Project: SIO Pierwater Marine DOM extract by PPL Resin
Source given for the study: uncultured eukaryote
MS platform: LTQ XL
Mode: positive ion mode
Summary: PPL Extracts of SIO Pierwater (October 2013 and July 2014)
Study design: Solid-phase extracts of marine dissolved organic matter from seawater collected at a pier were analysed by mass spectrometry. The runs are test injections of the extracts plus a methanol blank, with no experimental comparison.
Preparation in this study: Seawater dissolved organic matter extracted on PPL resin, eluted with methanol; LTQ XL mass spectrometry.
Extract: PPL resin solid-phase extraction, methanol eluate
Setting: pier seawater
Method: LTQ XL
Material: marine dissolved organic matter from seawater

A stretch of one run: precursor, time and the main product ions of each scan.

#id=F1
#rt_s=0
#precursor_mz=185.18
111.057,0.07 112.108,0.06 124.890,0.13
128.967,0.07 135.163,0.10 139.105,0.08
143.182,0.17 151.159,0.05 153.113,0.72
157.110,1.00 167.021,0.48 170.017,0.23
171.219,0.09

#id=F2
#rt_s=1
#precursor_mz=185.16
109.135,0.05 111.073,0.08 122.964,0.06
125.056,0.30 135.142,0.12 139.161,0.09
141.181,0.06 143.103,0.09 149.168,0.06
153.115,1.00 157.134,0.44 167.062,0.55
170.015,0.12

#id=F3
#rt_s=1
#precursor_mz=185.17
111.104,0.05 125.021,0.19 129.161,0.07
135.029,0.05 143.074,0.18 149.158,0.10
153.004,1.00 157.132,0.43 167.090,0.58
170.120,0.13

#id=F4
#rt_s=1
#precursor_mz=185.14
106.993,0.07 111.139,0.08 120.985,0.05
125.047,0.29 128.981,0.13 134.990,0.12
138.953,0.14 141.142,0.15 142.104,0.06
143.149,0.16 149.159,0.05 153.037,0.89
157.106,1.00 167.013,0.47 168.045,0.15
170.138,0.26 171.061,0.10 180.193,0.07

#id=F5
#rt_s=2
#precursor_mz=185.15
97.059,0.04 125.073,0.23 129.161,0.08
135.122,0.06 139.133,0.05 149.185,0.05
153.032,1.00 157.116,0.37 167.173,0.51
170.221,0.12

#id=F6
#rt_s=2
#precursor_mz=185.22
84.989,0.05 111.072,0.09 125.129,0.21
135.107,0.04 141.120,0.07 153.088,1.00
157.117,0.86 158.155,0.04 167.125,0.84
168.201,0.08

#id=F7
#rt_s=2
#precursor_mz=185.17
107.097,0.04 111.102,0.12 125.077,0.29
135.142,0.07 139.085,0.08 143.018,0.17
149.197,0.05 153.019,1.00 157.046,0.57
167.059,0.59 170.120,0.10

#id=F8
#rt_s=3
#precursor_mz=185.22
97.089,0.05 111.012,0.06 125.085,0.53
127.016,0.07 128.984,0.12 135.077,0.11
141.144,0.13 143.049,0.17 153.011,1.00
155.200,0.10 157.031,0.69 167.023,0.35
170.060,0.21 178.025,0.09

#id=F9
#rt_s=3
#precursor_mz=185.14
97.071,0.04 111.047,0.07 125.049,0.21
128.957,0.05 135.027,0.08 139.008,0.08
143.125,0.13 152.994,1.00 157.084,0.43
167.129,0.52 170.168,0.10

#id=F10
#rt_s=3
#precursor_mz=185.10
111.048,0.06 125.075,0.28 129.089,0.06
135.051,0.06 141.143,0.06 143.099,0.11
149.097,0.06 153.108,1.00 157.045,0.40
167.063,0.56

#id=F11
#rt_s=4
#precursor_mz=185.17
111.044,0.07 125.123,0.38 129.076,0.06
135.027,0.11 139.157,0.06 143.104,0.12
153.113,1.00 156.977,0.55 167.075,0.71
170.145,0.16

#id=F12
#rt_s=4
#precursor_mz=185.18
116.981,0.04 121.145,0.07 125.147,0.27
129.051,0.26 130.968,0.06 135.005,0.12
142.060,0.05 143.122,0.17 153.137,1.00
157.151,0.62 167.083,0.51 170.154,0.36

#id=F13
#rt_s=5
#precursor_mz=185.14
107.114,0.06 111.149,0.08 125.084,0.26
128.998,0.07 135.023,0.05 139.185,0.06
143.110,0.13 149.139,0.06 153.031,1.00
157.100,0.36 167.116,0.62 170.202,0.11

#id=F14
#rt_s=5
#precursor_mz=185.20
111.068,0.11 125.022,0.29 129.052,0.08
135.060,0.07 139.135,0.06 143.095,0.13
149.139,0.05 153.029,1.00 157.002,0.35
167.165,0.53 168.169,0.04 170.009,0.13

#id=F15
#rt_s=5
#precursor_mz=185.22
107.041,0.04 111.074,0.06 125.000,0.27
129.102,0.05 135.157,0.05 139.086,0.07
143.023,0.10 149.020,0.07 153.073,1.00
156.966,0.42 167.059,0.64 169.132,0.04
170.158,0.10

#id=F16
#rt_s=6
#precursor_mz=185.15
97.068,0.05 111.071,0.06 125.081,0.24
129.129,0.07 134.985,0.04 139.082,0.07
143.065,0.09 149.055,0.04 153.060,1.00
157.102,0.37 167.034,0.60 170.184,0.09

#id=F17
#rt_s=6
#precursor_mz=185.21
97.086,0.05 111.060,0.08 125.025,0.28
129.104,0.07 134.978,0.05 139.152,0.07
149.126,0.07 153.112,1.00 157.069,0.41
167.086,0.61 170.129,0.06

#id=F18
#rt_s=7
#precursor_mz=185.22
110.987,0.08 125.100,0.27 135.105,0.07
139.136,0.07 143.086,0.11 149.154,0.04
153.104,1.00 157.125,0.36 167.118,0.60
170.180,0.09

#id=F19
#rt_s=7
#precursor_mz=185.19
107.012,0.04 111.088,0.08 125.075,0.32
135.139,0.07 139.125,0.09 141.015,0.08
143.178,0.14 153.080,1.00 157.132,0.49
167.144,0.59 170.073,0.20

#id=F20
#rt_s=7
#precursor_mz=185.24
107.087,0.07 111.058,0.10 115.042,0.08
125.144,0.33 129.162,0.07 135.143,0.07
139.117,0.12 143.186,0.12 149.168,0.06
153.041,1.00 154.200,0.04 155.025,0.06
157.099,0.47 158.186,0.05 167.085,0.62
170.166,0.14 171.213,0.07 176.181,0.09

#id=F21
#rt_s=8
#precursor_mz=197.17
109.038,0.06 119.151,0.05 123.009,0.16
135.055,0.19 137.011,0.30 139.071,0.15
141.147,0.05 151.080,0.11 153.079,0.05
155.056,0.08 161.175,0.09 165.094,0.86
169.167,0.23 179.088,1.00 180.110,0.05

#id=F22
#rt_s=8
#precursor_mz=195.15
121.130,0.14 123.067,0.05 125.107,0.08
133.013,0.06 135.057,0.70 137.074,0.10
139.149,0.12 149.160,0.12 151.133,0.15
153.199,0.44 159.102,0.05 163.100,1.00
165.160,0.09 167.058,0.55 177.085,0.93
180.221,0.11 181.132,0.04

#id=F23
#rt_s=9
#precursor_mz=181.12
93.012,0.04 95.064,0.05 107.133,0.08
111.063,0.05 121.008,0.38 122.961,0.08
125.158,0.09 135.129,0.23 137.128,0.04
139.046,0.25 149.085,0.71 153.076,0.28
163.076,1.00 164.085,0.06 165.962,0.05

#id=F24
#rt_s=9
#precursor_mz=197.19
118.989,0.05 123.129,0.17 133.049,0.05
135.116,0.21 137.074,0.37 139.131,0.24
141.133,0.08 147.097,0.04 161.199,0.08
165.121,1.00 166.988,0.10 169.074,0.47
179.124,0.90 180.068,0.15 181.020,0.08
182.164,0.13

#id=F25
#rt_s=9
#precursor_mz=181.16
107.062,0.08 111.089,0.05 121.102,0.35
123.071,0.10 125.066,0.08 135.062,0.20
137.112,0.06 139.142,0.21 145.088,0.05
149.004,0.72 153.016,0.26 163.027,1.00
164.193,0.04

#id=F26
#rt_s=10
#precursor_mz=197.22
109.007,0.05 119.108,0.07 123.142,0.16
137.106,0.43 139.030,0.23 141.067,0.07
151.106,0.14 153.155,0.08 155.034,0.16
161.189,0.15 165.090,0.96 167.052,0.07
169.053,0.38 179.161,1.00 180.124,0.09
181.930,0.15

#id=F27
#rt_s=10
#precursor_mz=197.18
119.138,0.05 123.133,0.16 133.117,0.05
135.078,0.24 137.080,0.39 139.070,0.22
141.050,0.06 151.059,0.12 155.036,0.12
161.157,0.09 165.098,0.88 167.161,0.04
169.080,0.27 179.092,1.00 180.196,0.05
182.063,0.09

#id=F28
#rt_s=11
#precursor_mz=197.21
108.991,0.08 113.058,0.05 119.128,0.07
122.970,0.16 126.914,0.04 137.062,0.41
139.096,0.25 141.110,0.07 151.120,0.15
153.150,0.08 155.081,0.28 161.154,0.12
165.143,0.82 169.175,0.31 179.208,1.00
180.167,0.10 182.176,0.09

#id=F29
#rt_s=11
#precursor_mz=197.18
119.150,0.05 123.116,0.21 133.075,0.04
137.122,0.53 139.046,0.20 141.155,0.10
147.050,0.04 151.057,0.12 153.202,0.05
155.139,0.17 161.077,0.11 165.124,0.95
167.204,0.06 169.155,0.49 179.086,1.00
180.110,0.13 182.217,0.17

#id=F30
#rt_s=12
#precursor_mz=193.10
119.030,0.13 120.045,0.06 121.128,0.05
123.119,0.06 125.013,0.05 131.049,0.09
133.119,0.34 135.095,0.05 137.124,0.18
147.116,0.11 148.987,0.35 151.182,0.29
161.053,0.58 164.158,0.05 165.095,0.37
175.070,1.00 176.140,0.07 178.120,0.13

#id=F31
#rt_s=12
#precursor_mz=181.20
95.105,0.05 107.124,0.11 121.045,0.48
123.116,0.13 125.101,0.14 135.158,0.29
137.068,0.09 139.000,0.29 145.143,0.07
149.012,0.74 153.054,0.33 163.024,1.00
164.094,0.08 166.068,0.05

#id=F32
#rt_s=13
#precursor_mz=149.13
93.039,0.15 105.062,0.11 107.086,0.22
119.033,0.05 121.024,1.00 131.138,0.35

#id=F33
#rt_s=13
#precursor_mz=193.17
105.097,0.05 109.050,0.07 119.021,0.11
123.081,0.07 125.131,0.06 131.104,0.14
133.042,0.49 137.004,0.29 147.186,0.17
149.004,0.27 151.145,0.31 157.064,0.05
161.064,0.79 163.006,0.07 165.153,0.45
175.058,1.00 176.056,0.10 178.142,0.07

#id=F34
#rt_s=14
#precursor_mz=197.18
109.106,0.06 123.128,0.17 133.146,0.04
135.124,0.14 137.052,0.40 139.095,0.18
141.142,0.07 151.024,0.13 155.096,0.13
161.155,0.07 165.042,0.73 169.125,0.32
179.071,1.00 180.091,0.07 182.117,0.10

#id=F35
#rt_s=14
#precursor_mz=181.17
107.133,0.08 121.007,0.37 123.031,0.11
125.111,0.08 135.168,0.24 137.160,0.06
139.063,0.27 145.023,0.06 149.081,0.76
153.098,0.26 163.023,1.00 164.114,0.06
166.093,0.05

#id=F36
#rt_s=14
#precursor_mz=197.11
105.073,0.05 111.102,0.05 119.068,0.06
122.990,0.15 127.162,0.06 135.081,0.17
137.173,0.38 138.965,0.25 141.128,0.10
147.127,0.12 155.113,0.24 161.117,0.12
165.095,0.96 169.106,0.61 178.202,0.08
179.155,1.00 180.179,0.12 182.127,0.20

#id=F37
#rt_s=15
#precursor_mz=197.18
119.091,0.08 123.053,0.23 133.120,0.04
135.117,0.19 137.096,0.45 139.107,0.24
141.084,0.08 151.107,0.10 155.033,0.14
161.043,0.12 165.100,1.00 169.180,0.27
179.103,1.00 180.146,0.08 182.015,0.10

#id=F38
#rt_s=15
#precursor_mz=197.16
95.077,0.06 119.137,0.04 123.076,0.19
127.042,0.06 135.105,0.26 137.043,0.45
139.082,0.31 141.128,0.05 151.165,0.14
153.163,0.06 155.133,0.23 165.061,0.97
169.067,0.70 179.092,1.00 180.122,0.10
180.987,0.10 182.158,0.25 187.944,0.07

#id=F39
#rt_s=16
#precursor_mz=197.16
109.105,0.06 119.047,0.09 123.046,0.24
135.096,0.21 137.085,0.43 139.102,0.23
141.061,0.05 151.108,0.15 155.167,0.13
161.083,0.12 165.089,0.90 169.031,0.33
179.136,1.00 180.137,0.06 182.137,0.06

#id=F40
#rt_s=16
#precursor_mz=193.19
105.083,0.06 119.070,0.15 125.162,0.10
131.083,0.13 133.119,0.48 135.064,0.09
137.046,0.26 147.022,0.23 149.101,0.24
151.160,0.33 157.096,0.04 161.107,0.95
163.126,0.06 165.180,0.62 175.114,1.00
176.078,0.06 178.147,0.12

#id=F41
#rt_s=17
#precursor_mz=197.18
109.072,0.05 119.080,0.05 123.154,0.12
136.996,0.37 139.135,0.17 141.148,0.10
147.127,0.05 151.053,0.09 153.006,0.06
154.134,0.05 155.155,0.22 161.093,0.08
165.064,0.68 167.082,0.05 169.125,0.49
179.134,1.00 180.180,0.11 182.140,0.15

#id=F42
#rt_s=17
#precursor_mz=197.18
95.008,0.05 111.092,0.05 123.145,0.26
125.037,0.05 133.100,0.05 135.117,0.24
137.106,0.41 139.089,0.26 141.133,0.09
146.970,0.05 151.131,0.24 155.076,0.19
161.166,0.11 165.125,0.90 168.999,0.45
179.152,1.00 180.156,0.16 181.983,0.24

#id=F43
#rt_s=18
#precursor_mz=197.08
121.131,0.06 123.160,0.20 128.077,0.07
135.131,0.23 137.078,0.40 139.116,0.22
141.152,0.20 147.161,0.07 151.104,0.10
154.170,0.09 155.124,0.24 161.041,0.15
164.925,1.00 167.136,0.12 169.189,0.33
178.138,0.34 179.192,0.94 182.112,0.23

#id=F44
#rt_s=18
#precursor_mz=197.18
109.130,0.07 119.059,0.05 123.065,0.17
127.111,0.04 135.161,0.25 137.049,0.41
139.078,0.25 141.102,0.08 146.895,0.05
151.173,0.11 153.094,0.05 155.084,0.15
161.182,0.11 165.118,0.89 169.099,0.42
179.168,1.00 180.139,0.10 182.040,0.13

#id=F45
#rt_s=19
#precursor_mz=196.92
109.135,0.09 123.030,0.19 136.056,0.18
137.089,0.42 138.991,0.21 141.093,0.10
150.150,0.09 151.043,0.12 154.136,0.08
155.165,0.17 161.144,0.11 164.043,0.67
165.057,0.64 168.183,0.18 169.092,0.33
178.070,0.46 179.091,1.00 182.185,0.09

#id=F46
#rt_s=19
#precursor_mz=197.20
109.119,0.12 119.031,0.08 123.057,0.23
127.125,0.04 135.146,0.24 137.010,0.46
139.106,0.37 141.077,0.09 154.072,0.04
155.138,0.27 161.109,0.12 165.023,0.88
167.074,0.06 169.150,0.55 179.162,1.00
180.111,0.08 182.220,0.22 183.135,0.06

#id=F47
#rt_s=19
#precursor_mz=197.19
119.060,0.05 123.150,0.18 136.992,0.46
139.005,0.22 141.086,0.07 151.132,0.14
153.072,0.04 155.132,0.13 161.020,0.06
165.034,0.81 167.061,0.05 169.051,0.42
179.138,1.00 180.150,0.09 182.114,0.07

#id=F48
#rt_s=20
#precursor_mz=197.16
119.127,0.06 123.100,0.18 135.163,0.22
137.088,0.45 139.007,0.24 141.108,0.07
147.150,0.05 151.087,0.11 153.127,0.04
155.172,0.14 161.194,0.11 165.050,0.97
169.127,0.31 179.060,1.00 180.161,0.05
181.210,0.04 182.091,0.08

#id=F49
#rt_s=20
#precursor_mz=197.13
109.056,0.05 119.126,0.05 123.091,0.14
133.130,0.04 137.066,0.28 139.057,0.17
141.148,0.08 151.109,0.09 155.074,0.16
161.208,0.11 165.154,0.75 166.891,0.05
169.113,0.42 179.116,1.00 180.155,0.04
182.212,0.21

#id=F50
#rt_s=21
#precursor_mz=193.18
105.059,0.07 109.074,0.07 119.120,0.12
120.100,0.06 121.154,0.06 123.075,0.05
131.061,0.09 133.112,0.52 135.104,0.07
137.054,0.25 147.141,0.22 149.082,0.39
151.120,0.35 161.101,0.66 165.174,0.65
175.078,1.00 176.099,0.09 178.144,0.15

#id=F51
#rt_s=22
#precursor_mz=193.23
105.129,0.04 119.135,0.14 120.063,0.04
121.139,0.08 123.089,0.06 131.161,0.19
133.035,0.55 135.181,0.08 137.057,0.35
147.084,0.18 149.157,0.19 150.127,0.05
151.192,0.35 161.064,1.00 165.085,0.56
175.079,0.89 176.121,0.12 178.136,0.09

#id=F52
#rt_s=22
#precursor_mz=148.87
105.115,0.07 106.986,0.30 113.001,0.05
120.988,1.00 131.108,0.20

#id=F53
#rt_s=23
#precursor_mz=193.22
105.068,0.07 109.105,0.05 119.054,0.13
123.036,0.05 125.134,0.08 131.126,0.11
133.158,0.48 135.144,0.05 137.065,0.26
147.144,0.14 149.055,0.33 151.131,0.33
161.064,0.78 163.151,0.06 165.078,0.64
175.099,1.00 176.090,0.07 178.132,0.09

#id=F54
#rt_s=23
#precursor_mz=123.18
57.027,0.05 67.037,0.11 79.067,0.06
81.014,0.73 95.109,1.00 105.029,0.06

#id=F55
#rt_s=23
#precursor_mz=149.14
91.059,0.05 93.071,0.18 105.131,0.09
107.061,0.23 117.121,0.06 119.114,0.06
121.076,1.00 131.135,0.30

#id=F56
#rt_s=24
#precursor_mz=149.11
93.063,0.12 105.100,0.11 107.104,0.19
121.097,1.00 131.101,0.24 133.038,0.04

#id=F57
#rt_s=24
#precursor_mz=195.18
107.111,0.08 125.128,0.04 131.173,0.05
133.159,0.06 135.161,0.53 137.097,0.09
139.153,0.09 149.018,0.22 151.151,0.14
152.201,0.05 153.111,0.43 159.125,0.05
163.157,0.84 165.157,0.09 167.061,0.54
177.069,1.00 178.130,0.12 180.129,0.16

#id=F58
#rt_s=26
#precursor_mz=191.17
110.926,0.05 121.061,0.06 131.124,0.16
133.041,0.06 135.178,0.15 145.135,0.11
147.011,0.42 149.113,0.22 159.061,0.22
161.120,0.05 163.052,0.38 173.092,1.00
176.129,0.05

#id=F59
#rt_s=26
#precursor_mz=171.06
89.097,0.05 97.032,0.04 107.106,0.05
111.076,0.19 115.035,0.06 119.158,0.05
128.135,0.09 129.089,0.25 139.048,0.59
141.089,0.08 143.076,1.00 146.179,0.10
156.128,0.53

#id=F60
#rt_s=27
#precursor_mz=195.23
107.071,0.05 121.094,0.12 123.113,0.05
135.067,0.69 137.151,0.06 139.126,0.06
149.180,0.16 151.175,0.13 153.143,0.45
163.153,0.82 165.102,0.08 167.144,0.51
177.099,1.00 180.156,0.10
